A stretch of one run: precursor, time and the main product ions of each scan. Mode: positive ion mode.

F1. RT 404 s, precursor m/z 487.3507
101.059	706
244.163	658
265.295	999
330.204	390
331.199	585
371.230	609
378.785	658
434.246	512
437.147	999
441.238	536
467.432	658

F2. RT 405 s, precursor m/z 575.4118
86.096	39
117.091	28
121.100	43
127.037	29
179.039	25
202.974	37
203.033	25
220.957	33
242.283	64
261.010	21
357.292	34
367.333	25
394.037	34
410.111	40
427.956	27
519.265	31
531.153	26
539.311	25
570.356	32
573.304	28
573.356	21
575.409	999

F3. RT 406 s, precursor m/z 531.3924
141.127	21
143.012	21
176.028	28
185.053	22
213.076	19
216.920	16
219.177	31
238.149	18
248.096	16
264.224	24
274.931	17
281.172	35
363.176	35
461.201	15
463.682	21
503.083	33
529.342	17
529.378	35
531.387	999

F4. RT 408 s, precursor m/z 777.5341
117.083	49
133.080	79
157.123	59
164.914	87
264.923	42
281.121	82
316.305	84
382.020	45
458.319	79
509.832	62
591.565	67
597.042	45
644.035	62
646.302	42
734.548	82
735.501	42
736.497	47
773.587	67
774.570	129
777.535	999

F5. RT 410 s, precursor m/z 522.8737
117.097	999
133.088	363
147.099	590
157.106	954
186.122	636
227.111	454
242.281	727
331.252	477
367.296	613
424.097	727
438.207	545
486.343	500
515.343	613
518.225	409
520.265	976
521.330	522

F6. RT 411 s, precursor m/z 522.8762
124.990	428
133.085	530
135.101	632
164.928	510
175.135	449
176.125	428
184.211	469
186.117	999
231.131	387
244.167	591
251.008	591
255.159	387
311.170	408
356.182	489
356.299	775
404.144	367
421.271	612
443.254	612
505.319	530
520.318	489
520.421	510
521.043	428

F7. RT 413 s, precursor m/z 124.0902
83.060	63
107.065	41
124.088	999

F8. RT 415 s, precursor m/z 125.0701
85.038	999

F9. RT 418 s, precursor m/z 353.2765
75.027	557
77.003	197
87.025	169
93.038	169
95.015	175
97.101	153
99.063	306
99.112	180
113.085	180
117.074	606
147.041	126
147.089	126
149.112	251
162.904	131
234.883	115
298.102	120
313.297	382
314.290	115
331.299	999
348.872	142
349.313	175
351.229	115

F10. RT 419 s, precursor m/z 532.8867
101.097	63
114.960	84
117.092	84
127.077	87
146.111	74
158.960	63
175.101	50
175.132	198
177.212	50
233.175	190
235.062	45
242.285	129
253.059	82
292.169	58
375.284	71
401.244	84
440.139	82
504.398	61
530.347	61
531.128	47
531.336	87
531.386	999

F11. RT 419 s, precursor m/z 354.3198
75.027	78
77.021	72
95.016	139
127.149	78
131.087	150
132.091	70
135.087	70
135.116	64
145.104	123
147.080	121
163.117	70
168.116	86
180.981	67
273.252	96
296.256	64
296.283	72
313.286	121
331.300	999
332.306	533
336.275	70
349.316	75
354.320	477

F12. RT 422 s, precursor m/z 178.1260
91.052	47
119.051	390
139.037	97
150.063	63
178.124	999

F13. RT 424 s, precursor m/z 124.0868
107.060	88
124.087	999

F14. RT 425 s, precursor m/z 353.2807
75.027	113
77.005	54
79.022	54
83.084	56
89.043	64
96.016	60
99.064	139
100.066	80
111.115	107
113.023	56
117.075	175
125.136	56
131.088	98
153.166	58
295.286	107
313.295	388
331.258	82
331.304	999
332.303	199
349.314	145
350.321	74
351.209	98

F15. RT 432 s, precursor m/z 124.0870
123.089	105
124.032	33
124.087	999

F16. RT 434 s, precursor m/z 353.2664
75.027	80
89.056	56
117.075	66
125.132	51
128.099	43
131.088	40
136.051	49
139.144	40
149.098	42
163.110	46
211.198	40
222.150	45
230.142	76
297.985	45
304.280	40
313.288	224
313.324	57
331.304	999
332.309	224
349.309	128
350.313	46
353.269	954

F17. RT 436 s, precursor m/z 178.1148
86.982	423
91.053	270
92.059	388
119.054	999
150.064	329

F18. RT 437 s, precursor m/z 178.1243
91.052	66
119.049	111
120.048	71
178.122	999

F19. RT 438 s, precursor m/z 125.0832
85.064	999

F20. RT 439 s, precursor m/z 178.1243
112.051	91
119.047	263
120.048	96
121.156	51
159.947	68
160.062	76
178.124	999

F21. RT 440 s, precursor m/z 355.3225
75.026	89
77.005	115
79.026	45
95.019	63
99.061	71
116.052	42
121.069	45
135.082	49
147.083	73
149.099	90
159.119	66
286.017	47
313.286	166
314.323	59
321.309	48
331.303	999
332.304	189
338.342	60
349.320	67
351.340	60
353.235	42
353.273	71

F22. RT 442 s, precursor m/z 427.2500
109.097	885
171.013	799
184.881	628
195.048	457
198.139	856
222.068	657
224.885	714
239.060	714
265.118	885
289.226	485
301.137	628
319.157	628
331.075	542
367.223	600
384.231	999
409.292	657

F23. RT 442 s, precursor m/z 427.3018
126.977	70
127.109	93
129.069	67
138.974	83
150.970	63
160.060	80
189.013	100
193.147	53
232.985	150
301.142	103
335.257	60
371.022	93
373.313	93
393.322	77
421.723	110
425.301	67
427.305	999

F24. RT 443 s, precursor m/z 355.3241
75.026	164
77.004	197
107.050	108
117.070	142
131.089	197
142.109	58
147.081	71
149.094	71
153.091	49
166.093	53
179.201	55
295.306	51
310.326	57
313.290	536
314.292	128
331.301	999
332.308	412
333.307	191
337.194	51
349.312	397
351.318	51
353.273	117

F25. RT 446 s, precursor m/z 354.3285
77.004	91
79.021	110
95.016	69
103.055	71
113.026	82
113.134	49
117.073	163
118.088	60
131.088	94
135.082	51
145.108	99
147.081	85
149.100	128
153.175	47
181.208	54
295.693	51
313.299	107
331.301	999
332.303	259
333.312	54
349.313	66
352.098	50

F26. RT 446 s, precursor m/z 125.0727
83.060	144
84.044	271
125.076	999

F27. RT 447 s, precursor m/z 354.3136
92.065	48
95.017	106
117.073	73
131.080	42
132.091	52
145.871	43
147.082	71
149.100	41
275.242	52
293.271	47
313.287	305
314.298	83
331.303	999
332.307	261
333.308	76
349.318	116
350.323	54

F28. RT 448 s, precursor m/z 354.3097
77.006	83
77.021	55
79.021	101
89.042	88
93.033	77
99.061	209
113.077	57
117.072	77
121.066	81
125.125	54
131.091	68
135.077	49
147.087	83
149.097	112
227.185	49
259.237	54
313.291	442
331.300	999
332.305	262
338.764	68
349.287	54
349.307	70

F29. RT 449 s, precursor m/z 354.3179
75.025	97
77.006	197
86.049	52
95.017	169
97.099	47
99.061	76
113.076	45
117.072	93
121.071	111
131.082	60
147.076	84
151.100	52
153.093	47
292.091	53
295.282	55
313.290	245
331.305	999
332.308	224
333.313	64
349.315	119
350.322	50
354.315	438

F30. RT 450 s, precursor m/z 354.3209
75.027	75
77.001	67
95.015	69
103.059	50
107.052	80
113.133	61
117.075	182
129.072	74
131.089	58
139.146	50
149.100	71
268.001	62
305.060	53
313.295	235
330.706	52
331.304	999
332.305	259
333.298	64
338.338	109
349.315	89
352.175	59
354.320	768

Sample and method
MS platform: maXis
Study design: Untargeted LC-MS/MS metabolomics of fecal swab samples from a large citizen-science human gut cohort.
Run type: blank
Data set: AmericanGut3K dataset
